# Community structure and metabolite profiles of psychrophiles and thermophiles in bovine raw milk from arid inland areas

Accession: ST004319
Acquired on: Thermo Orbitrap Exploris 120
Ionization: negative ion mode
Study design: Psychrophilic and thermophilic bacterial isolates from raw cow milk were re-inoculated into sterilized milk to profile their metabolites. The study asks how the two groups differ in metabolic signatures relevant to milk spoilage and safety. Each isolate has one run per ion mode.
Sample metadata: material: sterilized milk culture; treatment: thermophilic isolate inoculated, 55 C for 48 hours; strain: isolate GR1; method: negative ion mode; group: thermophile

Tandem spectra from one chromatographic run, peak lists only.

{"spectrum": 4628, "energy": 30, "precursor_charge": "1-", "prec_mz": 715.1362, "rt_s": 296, "mass_to_charge": [650.7290, 491.0987, 304.3721, 219.5565], "i": [76, 100, 67, 61]}

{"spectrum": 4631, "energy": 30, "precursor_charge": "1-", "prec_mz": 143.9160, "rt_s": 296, "mass_to_charge": [143.9160, 100.9338, 99.9261], "i": [29, 13, 100]}

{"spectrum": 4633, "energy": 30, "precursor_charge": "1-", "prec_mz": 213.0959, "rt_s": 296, "mass_to_charge": [213.0955, 177.9028, 127.1129, 105.8649, 103.0510, 84.9759], "i": [100, 27, 29, 16, 14, 32]}

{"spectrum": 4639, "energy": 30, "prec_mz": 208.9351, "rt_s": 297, "mass_to_charge": [168.6162, 168.3428, 90.1291, 76.9705, 73.5844, 69.6876, 56.3909, 48.9035], "i": [88, 94, 92, 99, 100, 86, 87, 97]}

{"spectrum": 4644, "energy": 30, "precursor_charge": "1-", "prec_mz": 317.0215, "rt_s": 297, "mass_to_charge": [238.0586, 237.0635, 236.0614, 194.9062, 172.2025, 143.9017, 129.0625, 116.9288, 79.9576, 63.9450], "i": [11, 29, 52, 34, 6, 47, 6, 100, 16, 20]}

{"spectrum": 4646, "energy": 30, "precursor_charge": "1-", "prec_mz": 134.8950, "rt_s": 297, "mass_to_charge": [135.0460, 135.0314, 134.9220, 134.8951, 134.8674, 134.0477], "i": [1, 1, 1, 100, 7, 3]}

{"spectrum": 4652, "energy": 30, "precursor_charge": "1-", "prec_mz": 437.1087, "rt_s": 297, "mass_to_charge": [204.1629, 118.0618, 112.0284, 73.7734, 53.3385, 51.6720], "i": [76, 65, 74, 75, 100, 71]}

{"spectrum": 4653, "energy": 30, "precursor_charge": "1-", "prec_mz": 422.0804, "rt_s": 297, "mass_to_charge": [222.3605, 84.7023, 61.9887, 51.8910], "i": [75, 74, 100, 77]}

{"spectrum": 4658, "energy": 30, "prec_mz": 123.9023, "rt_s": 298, "mass_to_charge": [123.9025, 94.0300, 41.9282], "i": [100, 9, 6]}

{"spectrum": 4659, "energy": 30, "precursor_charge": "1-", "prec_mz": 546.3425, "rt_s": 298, "mass_to_charge": [546.3431, 351.2150, 221.2573, 146.1284], "i": [100, 18, 16, 16]}

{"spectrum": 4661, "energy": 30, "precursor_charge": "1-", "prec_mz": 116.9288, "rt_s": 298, "mass_to_charge": [116.9289, 99.9260, 73.0298], "i": [100, 2, 1]}

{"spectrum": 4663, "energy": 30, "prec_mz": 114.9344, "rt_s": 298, "mass_to_charge": [114.9345, 71.0142, 67.9795], "i": [100, 6, 4]}

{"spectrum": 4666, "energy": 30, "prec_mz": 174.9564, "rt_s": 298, "mass_to_charge": [174.9565, 146.9616, 146.0548, 130.0593, 130.0235, 118.9666, 116.9292, 112.0492, 85.0300, 44.9983], "i": [8, 100, 2, 9, 2, 9, 5, 7, 3, 21]}

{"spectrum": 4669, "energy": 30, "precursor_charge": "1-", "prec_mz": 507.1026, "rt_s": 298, "mass_to_charge": [461.1010, 347.0529, 327.0469, 151.0307, 149.1808], "i": [100, 69, 75, 57, 53]}

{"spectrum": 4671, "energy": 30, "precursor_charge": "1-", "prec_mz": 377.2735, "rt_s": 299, "mass_to_charge": [359.8514, 358.8470, 116.9288, 114.0818], "i": [17, 23, 100, 12]}

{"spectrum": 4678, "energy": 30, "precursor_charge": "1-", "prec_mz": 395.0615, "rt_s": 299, "mass_to_charge": [121.2902, 121.1822, 116.9292, 102.8134, 84.7537, 80.7391, 61.1655, 58.1501, 54.5761, 52.4225], "i": [33, 31, 100, 39, 36, 30, 28, 34, 37, 30]}

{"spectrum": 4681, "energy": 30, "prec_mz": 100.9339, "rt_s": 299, "mass_to_charge": [100.9339, 73.0297, 59.0140, 57.0348], "i": [100, 8, 3, 2]}

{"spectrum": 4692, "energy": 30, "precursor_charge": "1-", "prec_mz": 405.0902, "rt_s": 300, "mass_to_charge": [269.0349, 226.9876, 96.2865, 96.2128, 90.8542, 64.3699, 52.7996], "i": [100, 96, 53, 50, 49, 51, 50]}

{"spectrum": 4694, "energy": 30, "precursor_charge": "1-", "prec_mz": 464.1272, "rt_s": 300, "mass_to_charge": [419.0491, 285.3515, 259.6882, 133.7189, 90.4018, 61.9885], "i": [65, 54, 53, 51, 50, 100]}

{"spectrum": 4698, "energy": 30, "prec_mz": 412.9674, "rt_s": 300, "mass_to_charge": [195.1826, 181.7008, 176.4933, 111.3660, 88.0964, 83.9172, 68.3070], "i": [92, 87, 81, 100, 82, 89, 84]}

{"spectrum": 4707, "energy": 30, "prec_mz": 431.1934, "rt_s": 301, "mass_to_charge": [431.1950, 239.2903, 211.1511, 171.8741, 116.9294, 83.9709], "i": [100, 22, 23, 22, 33, 19]}

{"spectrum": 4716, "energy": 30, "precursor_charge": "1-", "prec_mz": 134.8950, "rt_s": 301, "mass_to_charge": [134.8951, 99.9263], "i": [100, 1]}

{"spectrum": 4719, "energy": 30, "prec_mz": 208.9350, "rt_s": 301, "mass_to_charge": [133.0273, 111.7103, 102.0562, 101.0415, 66.3300, 54.6234, 47.8582], "i": [100, 95, 89, 84, 83, 97, 96]}

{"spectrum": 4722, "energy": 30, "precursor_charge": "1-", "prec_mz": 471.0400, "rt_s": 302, "mass_to_charge": [369.2023, 271.0625, 151.0406, 74.8242, 62.8021, 51.8505], "i": [10, 100, 60, 10, 8, 8]}

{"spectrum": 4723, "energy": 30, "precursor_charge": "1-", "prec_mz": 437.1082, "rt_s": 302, "mass_to_charge": [385.7193, 336.4819, 94.5294, 87.8584, 69.7989, 65.0380], "i": [100, 90, 84, 85, 92, 92]}

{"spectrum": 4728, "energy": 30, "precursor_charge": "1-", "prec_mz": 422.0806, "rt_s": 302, "mass_to_charge": [239.4736, 145.5064, 101.2880, 96.6962, 89.1136, 61.9888, 61.2051], "i": [55, 64, 54, 51, 51, 100, 54]}

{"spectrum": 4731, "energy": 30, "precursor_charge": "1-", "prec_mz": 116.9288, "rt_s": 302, "mass_to_charge": [116.9289, 99.9260, 73.0298], "i": [100, 2, 1]}

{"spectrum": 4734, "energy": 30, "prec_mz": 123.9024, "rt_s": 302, "mass_to_charge": [123.9023, 94.0306, 52.5125, 51.4453, 41.1457, 40.1136], "i": [100, 9, 7, 7, 7, 7]}

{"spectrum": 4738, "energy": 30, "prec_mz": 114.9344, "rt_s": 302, "mass_to_charge": [114.9345, 65.0164, 59.9314], "i": [100, 4, 3]}

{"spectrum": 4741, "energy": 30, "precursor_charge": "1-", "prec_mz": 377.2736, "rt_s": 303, "mass_to_charge": [358.8476, 116.9288, 68.9574, 59.9448, 53.9905], "i": [18, 100, 13, 11, 11]}

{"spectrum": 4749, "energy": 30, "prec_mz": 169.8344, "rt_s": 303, "mass_to_charge": [169.8351, 134.8659, 132.8685, 125.0246], "i": [25, 82, 30, 100]}

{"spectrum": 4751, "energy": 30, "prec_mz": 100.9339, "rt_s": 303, "mass_to_charge": [100.9340, 73.0298, 59.0140, 57.0346], "i": [100, 7, 2, 2]}

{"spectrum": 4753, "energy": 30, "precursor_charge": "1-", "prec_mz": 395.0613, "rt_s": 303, "mass_to_charge": [138.6765, 116.9289, 72.3194, 54.5652], "i": [77, 100, 91, 69]}

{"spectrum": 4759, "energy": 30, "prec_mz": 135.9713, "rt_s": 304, "mass_to_charge": [135.9709, 106.1322, 94.8675], "i": [100, 11, 11]}

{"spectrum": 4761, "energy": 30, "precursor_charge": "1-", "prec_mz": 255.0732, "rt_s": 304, "mass_to_charge": [237.8707, 156.0792, 116.9282, 105.0102, 98.0252, 73.9828], "i": [81, 75, 81, 59, 100, 48]}

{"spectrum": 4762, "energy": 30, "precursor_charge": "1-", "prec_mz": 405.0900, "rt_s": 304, "mass_to_charge": [269.0342, 236.6289, 226.9873, 221.5656, 165.7126, 86.9540, 85.6784, 54.3130], "i": [100, 38, 76, 36, 32, 39, 33, 32]}

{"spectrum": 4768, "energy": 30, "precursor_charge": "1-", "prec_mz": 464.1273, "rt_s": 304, "mass_to_charge": [126.5490, 88.1493, 84.2013, 65.8103, 61.9886], "i": [30, 31, 30, 27, 100]}

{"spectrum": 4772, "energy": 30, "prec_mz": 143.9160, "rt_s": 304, "mass_to_charge": [143.9160, 100.9340, 99.9262, 90.8615], "i": [27, 16, 100, 7]}

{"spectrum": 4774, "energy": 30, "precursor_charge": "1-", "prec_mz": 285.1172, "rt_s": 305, "mass_to_charge": [285.1174, 170.9426], "i": [100, 3]}

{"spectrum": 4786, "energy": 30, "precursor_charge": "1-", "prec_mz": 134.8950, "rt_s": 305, "mass_to_charge": [135.0458, 135.0314, 134.9395, 134.9221, 134.8950, 134.8674, 134.0478], "i": [1, 1, 1, 1, 100, 6, 3]}

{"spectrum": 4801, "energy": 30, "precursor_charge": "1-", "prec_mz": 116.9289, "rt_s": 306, "mass_to_charge": [116.9289, 99.9261, 73.0298], "i": [100, 2, 1]}

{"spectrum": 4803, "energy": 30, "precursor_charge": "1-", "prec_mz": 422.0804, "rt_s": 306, "mass_to_charge": [296.3820, 133.9481, 62.8278, 61.9887, 57.5722, 55.6908], "i": [34, 29, 30, 100, 38, 33]}

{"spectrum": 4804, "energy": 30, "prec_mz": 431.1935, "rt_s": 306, "mass_to_charge": [431.1944, 413.1830, 407.4754, 178.9122, 162.9175, 116.9287], "i": [100, 19, 18, 38, 20, 18]}

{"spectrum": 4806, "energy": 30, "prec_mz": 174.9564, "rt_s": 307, "mass_to_charge": [174.9559, 156.9453, 146.9617, 130.0596, 130.0231, 118.9669, 116.9294, 112.0488, 86.0329, 44.9984], "i": [9, 4, 100, 8, 3, 10, 6, 9, 3, 23]}

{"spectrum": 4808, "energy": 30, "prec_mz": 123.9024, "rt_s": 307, "mass_to_charge": [123.9025, 94.0306, 73.0094, 68.0524, 49.0723], "i": [100, 10, 6, 6, 5]}

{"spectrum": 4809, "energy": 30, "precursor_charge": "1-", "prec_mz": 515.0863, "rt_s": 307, "mass_to_charge": [498.1542, 461.0991, 460.1542, 347.0132, 240.9803, 226.1456, 77.9686, 62.9185], "i": [14, 20, 12, 100, 12, 12, 13, 13]}

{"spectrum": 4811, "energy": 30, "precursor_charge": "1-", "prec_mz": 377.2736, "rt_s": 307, "mass_to_charge": [358.8492, 357.2722, 227.9829, 117.9290, 116.9290, 102.8686], "i": [18, 11, 11, 19, 100, 11]}

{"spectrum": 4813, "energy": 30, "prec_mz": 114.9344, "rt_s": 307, "mass_to_charge": [114.9345, 71.0143], "i": [100, 4]}

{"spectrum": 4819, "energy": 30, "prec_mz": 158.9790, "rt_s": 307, "mass_to_charge": [130.9847, 114.9892, 55.2737], "i": [100, 30, 19]}

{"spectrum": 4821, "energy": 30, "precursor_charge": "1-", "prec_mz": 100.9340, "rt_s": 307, "mass_to_charge": [100.9340, 73.0298, 59.0140, 57.0348], "i": [100, 6, 2, 1]}

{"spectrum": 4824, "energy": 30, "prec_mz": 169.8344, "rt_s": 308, "mass_to_charge": [169.8348, 134.8657, 132.8683, 125.0246, 96.9594], "i": [36, 100, 25, 86, 15]}

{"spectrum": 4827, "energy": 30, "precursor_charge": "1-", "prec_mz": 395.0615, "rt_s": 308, "mass_to_charge": [343.7977, 116.9287, 95.9346, 61.4443, 50.4622], "i": [78, 100, 78, 70, 73]}

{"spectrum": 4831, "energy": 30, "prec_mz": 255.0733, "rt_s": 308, "mass_to_charge": [219.0709, 98.0250], "i": [99, 100]}

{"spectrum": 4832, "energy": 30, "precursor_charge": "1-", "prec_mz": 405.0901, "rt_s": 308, "mass_to_charge": [311.1397, 269.0350, 226.9880], "i": [36, 91, 100]}

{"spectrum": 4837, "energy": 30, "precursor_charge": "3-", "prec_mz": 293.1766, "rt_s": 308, "mass_to_charge": [668.7654, 298.1143, 274.8257, 262.0897, 253.0894, 244.3159, 236.1051, 221.1557, 219.1709, 93.6243], "i": [19, 18, 29, 21, 15, 20, 100, 90, 17, 17]}

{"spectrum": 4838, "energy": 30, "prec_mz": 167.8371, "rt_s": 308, "mass_to_charge": [167.8366, 132.8678, 85.1925, 83.8894, 83.5520, 66.4657], "i": [31, 100, 20, 19, 18, 18]}

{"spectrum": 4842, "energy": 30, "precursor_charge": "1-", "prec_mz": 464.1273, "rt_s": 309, "mass_to_charge": [430.9748, 210.8019, 103.9148, 61.9886], "i": [22, 19, 23, 100]}

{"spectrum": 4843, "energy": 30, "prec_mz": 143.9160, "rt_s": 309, "mass_to_charge": [143.9167, 100.9340, 99.9261], "i": [30, 20, 100]}

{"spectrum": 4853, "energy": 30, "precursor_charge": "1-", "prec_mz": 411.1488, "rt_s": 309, "mass_to_charge": [411.1487, 387.1580, 322.0509, 150.9455, 116.9292, 106.0941, 100.9341], "i": [37, 20, 98, 18, 100, 18, 64]}

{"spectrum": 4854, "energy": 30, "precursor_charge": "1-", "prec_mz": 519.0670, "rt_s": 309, "mass_to_charge": [349.0157, 313.9377, 128.0430, 72.9084], "i": [100, 78, 91, 75]}

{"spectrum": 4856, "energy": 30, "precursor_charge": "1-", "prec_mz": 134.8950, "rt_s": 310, "mass_to_charge": [135.0458, 135.0314, 134.9397, 134.9221, 134.9165, 134.8951, 134.8674, 134.0477], "i": [1, 1, 1, 1, 1, 100, 7, 2]}

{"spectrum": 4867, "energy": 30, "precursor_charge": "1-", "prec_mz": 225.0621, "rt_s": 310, "mass_to_charge": [57.7467], "i": [100]}

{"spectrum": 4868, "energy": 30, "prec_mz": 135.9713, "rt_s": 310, "mass_to_charge": [135.9716, 107.9722, 45.9880], "i": [100, 9, 8]}

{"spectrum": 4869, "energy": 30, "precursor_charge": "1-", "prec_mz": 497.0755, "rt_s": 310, "mass_to_charge": [461.0961, 460.4436, 359.6884, 274.8810, 214.8235, 112.9232, 96.9949], "i": [76, 96, 80, 100, 64, 67, 74]}

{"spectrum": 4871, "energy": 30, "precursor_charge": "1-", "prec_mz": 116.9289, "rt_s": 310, "mass_to_charge": [116.9289, 99.9260, 73.0299], "i": [100, 2, 1]}

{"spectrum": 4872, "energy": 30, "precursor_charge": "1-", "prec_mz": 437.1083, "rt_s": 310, "mass_to_charge": [406.1751, 320.2401, 305.8832, 282.8879, 269.0333, 229.8905, 157.0626, 149.1453, 82.9154], "i": [61, 68, 53, 61, 100, 64, 55, 56, 65]}

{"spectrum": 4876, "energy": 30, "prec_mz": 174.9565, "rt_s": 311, "mass_to_charge": [174.9569, 146.9617, 130.0599, 130.0231, 118.9668, 116.9290, 112.0490, 86.0334, 85.0298, 44.9984], "i": [9, 100, 11, 4, 9, 8, 9, 5, 4, 21]}

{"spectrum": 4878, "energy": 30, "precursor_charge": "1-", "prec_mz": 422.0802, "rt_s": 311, "mass_to_charge": [258.1719, 218.7081, 115.0369, 106.4924, 77.3903, 71.3019, 61.9887], "i": [28, 24, 25, 31, 25, 25, 100]}

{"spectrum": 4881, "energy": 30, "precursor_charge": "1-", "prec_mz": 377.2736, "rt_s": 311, "mass_to_charge": [358.8468, 331.2183, 317.0551, 116.9291, 110.0229, 60.9117], "i": [31, 14, 17, 100, 12, 14]}

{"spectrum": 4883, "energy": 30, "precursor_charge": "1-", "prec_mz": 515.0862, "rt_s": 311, "mass_to_charge": [461.1010, 348.0152, 347.0122, 91.0646], "i": [15, 12, 100, 6]}

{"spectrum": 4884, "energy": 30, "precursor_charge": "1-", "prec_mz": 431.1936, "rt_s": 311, "mass_to_charge": [431.1920, 413.1863, 410.1108, 178.9116, 116.9288], "i": [100, 17, 14, 25, 26]}

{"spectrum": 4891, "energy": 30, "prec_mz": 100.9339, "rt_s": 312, "mass_to_charge": [100.9339, 73.0297, 59.0140, 57.0346], "i": [100, 5, 2, 1]}

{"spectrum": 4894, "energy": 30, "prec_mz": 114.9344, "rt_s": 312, "mass_to_charge": [114.9345, 71.0142], "i": [100, 4]}

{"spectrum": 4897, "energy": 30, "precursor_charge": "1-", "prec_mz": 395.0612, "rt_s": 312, "mass_to_charge": [335.1253, 233.7804, 146.1569, 78.1080, 66.0945], "i": [89, 93, 99, 100, 99]}

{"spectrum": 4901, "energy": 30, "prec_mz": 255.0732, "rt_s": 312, "mass_to_charge": [237.8710, 219.8456, 181.0259, 98.0251], "i": [71, 74, 78, 100]}

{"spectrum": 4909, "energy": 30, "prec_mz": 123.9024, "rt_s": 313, "mass_to_charge": [123.9026, 116.9625, 65.6695, 52.5083], "i": [100, 5, 6, 6]}

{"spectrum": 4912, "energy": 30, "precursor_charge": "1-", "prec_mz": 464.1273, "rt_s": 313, "mass_to_charge": [427.5723, 357.2017, 353.9818, 184.6304, 89.2528, 61.9886], "i": [15, 16, 15, 17, 14, 100]}

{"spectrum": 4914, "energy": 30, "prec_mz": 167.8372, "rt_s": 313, "mass_to_charge": [167.8372, 160.6615, 132.8683, 109.3405, 94.4100, 49.2286], "i": [24, 13, 100, 11, 11, 11]}

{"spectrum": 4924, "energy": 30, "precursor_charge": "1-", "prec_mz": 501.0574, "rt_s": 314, "mass_to_charge": [472.0187, 370.7393, 231.0155, 138.1514, 116.9292], "i": [78, 72, 100, 61, 82]}

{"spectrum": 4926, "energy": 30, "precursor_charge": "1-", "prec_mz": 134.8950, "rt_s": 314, "mass_to_charge": [135.0457, 135.0316, 134.9390, 134.9222, 134.8951, 134.8673, 134.0477], "i": [1, 1, 1, 1, 100, 7, 2]}

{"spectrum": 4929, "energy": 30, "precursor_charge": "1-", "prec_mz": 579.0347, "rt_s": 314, "mass_to_charge": [250.6276, 116.9292, 76.8438, 74.5085, 74.1437], "i": [13, 100, 13, 15, 14]}

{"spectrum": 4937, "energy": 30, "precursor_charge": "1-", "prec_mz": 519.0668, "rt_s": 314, "mass_to_charge": [418.3459, 386.3739, 349.0104, 337.7409, 241.7800, 89.8606], "i": [66, 67, 100, 62, 66, 67]}

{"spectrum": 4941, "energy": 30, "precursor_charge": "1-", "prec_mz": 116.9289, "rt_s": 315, "mass_to_charge": [116.9289, 99.9261, 73.0297], "i": [100, 2, 1]}

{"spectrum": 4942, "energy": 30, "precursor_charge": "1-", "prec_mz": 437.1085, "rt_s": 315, "mass_to_charge": [379.1214, 269.0340, 101.8707, 50.0421], "i": [76, 100, 43, 38]}

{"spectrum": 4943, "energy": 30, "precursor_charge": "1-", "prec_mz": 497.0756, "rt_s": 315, "mass_to_charge": [463.0005, 274.8827, 90.0427, 69.0516, 62.9006], "i": [47, 100, 42, 41, 56]}

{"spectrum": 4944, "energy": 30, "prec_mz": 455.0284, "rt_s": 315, "mass_to_charge": [409.2483, 391.2355, 81.4598, 79.0655, 74.6786], "i": [66, 100, 25, 28, 28]}

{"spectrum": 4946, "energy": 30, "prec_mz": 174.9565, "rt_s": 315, "mass_to_charge": [174.9565, 156.9451, 155.9482, 146.9617, 130.0597, 118.9664, 116.9286, 112.0489, 85.0299, 44.9984], "i": [11, 4, 4, 100, 11, 9, 7, 8, 4, 23]}

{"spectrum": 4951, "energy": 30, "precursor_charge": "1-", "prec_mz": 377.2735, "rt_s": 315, "mass_to_charge": [358.8477, 332.8527, 207.7784, 129.9492, 127.1122, 117.9287, 116.9292, 68.0574], "i": [17, 16, 12, 10, 11, 12, 100, 11]}

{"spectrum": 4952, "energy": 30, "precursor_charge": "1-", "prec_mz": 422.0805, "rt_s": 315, "mass_to_charge": [134.1384, 81.5110, 61.9886], "i": [26, 25, 100]}

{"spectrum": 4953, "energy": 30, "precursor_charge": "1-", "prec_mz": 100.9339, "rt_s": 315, "mass_to_charge": [100.9340, 74.0060, 73.0300, 65.0086, 59.0142, 57.0350, 52.9019], "i": [100, 2, 7, 2, 3, 3, 2]}

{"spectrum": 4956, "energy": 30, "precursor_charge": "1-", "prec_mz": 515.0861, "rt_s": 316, "mass_to_charge": [469.2115, 462.1006, 461.0994, 348.0134, 347.0119], "i": [2, 3, 19, 9, 100]}

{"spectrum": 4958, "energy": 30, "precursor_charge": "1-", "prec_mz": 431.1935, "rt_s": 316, "mass_to_charge": [431.1931, 413.1862, 248.9730, 185.8385, 178.9113, 177.9038, 173.1636, 162.9161, 116.9285, 51.0478], "i": [100, 13, 8, 8, 16, 8, 7, 12, 8, 7]}

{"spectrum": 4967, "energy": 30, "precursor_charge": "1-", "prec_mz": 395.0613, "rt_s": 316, "mass_to_charge": [229.3355, 196.9153, 191.6152, 151.8111, 130.5755, 116.7879, 90.2070, 55.3674], "i": [94, 92, 90, 100, 86, 95, 89, 94]}

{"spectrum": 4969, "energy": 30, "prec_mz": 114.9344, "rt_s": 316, "mass_to_charge": [114.9345, 103.1751, 73.7125, 71.0143, 67.5962], "i": [100, 4, 3, 5, 3]}

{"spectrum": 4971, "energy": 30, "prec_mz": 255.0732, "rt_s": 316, "mass_to_charge": [219.8453, 98.0250, 55.0582], "i": [57, 100, 59]}

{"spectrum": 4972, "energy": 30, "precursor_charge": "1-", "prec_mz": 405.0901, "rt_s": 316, "mass_to_charge": [390.4323, 364.2351, 269.0353, 226.9886, 177.0084, 69.9236], "i": [29, 34, 100, 83, 29, 26]}

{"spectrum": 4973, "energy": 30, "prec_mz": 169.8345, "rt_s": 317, "mass_to_charge": [169.8349, 134.8656, 132.8683, 125.0246, 83.9166], "i": [40, 100, 36, 75, 13]}

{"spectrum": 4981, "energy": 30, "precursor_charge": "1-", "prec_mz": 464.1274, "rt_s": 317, "mass_to_charge": [419.0534, 116.9290, 61.9885], "i": [10, 3, 100]}

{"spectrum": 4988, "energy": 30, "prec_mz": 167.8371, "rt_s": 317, "mass_to_charge": [167.8381, 132.8681, 111.7767, 90.2943, 81.9252, 64.3995, 63.2369, 59.2537, 44.5266, 44.1688], "i": [31, 100, 13, 13, 14, 15, 14, 13, 13, 12]}

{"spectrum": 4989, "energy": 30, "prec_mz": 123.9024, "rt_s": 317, "mass_to_charge": [123.9026, 99.5904, 82.7418, 54.6455, 42.0111], "i": [100, 7, 7, 6, 6]}
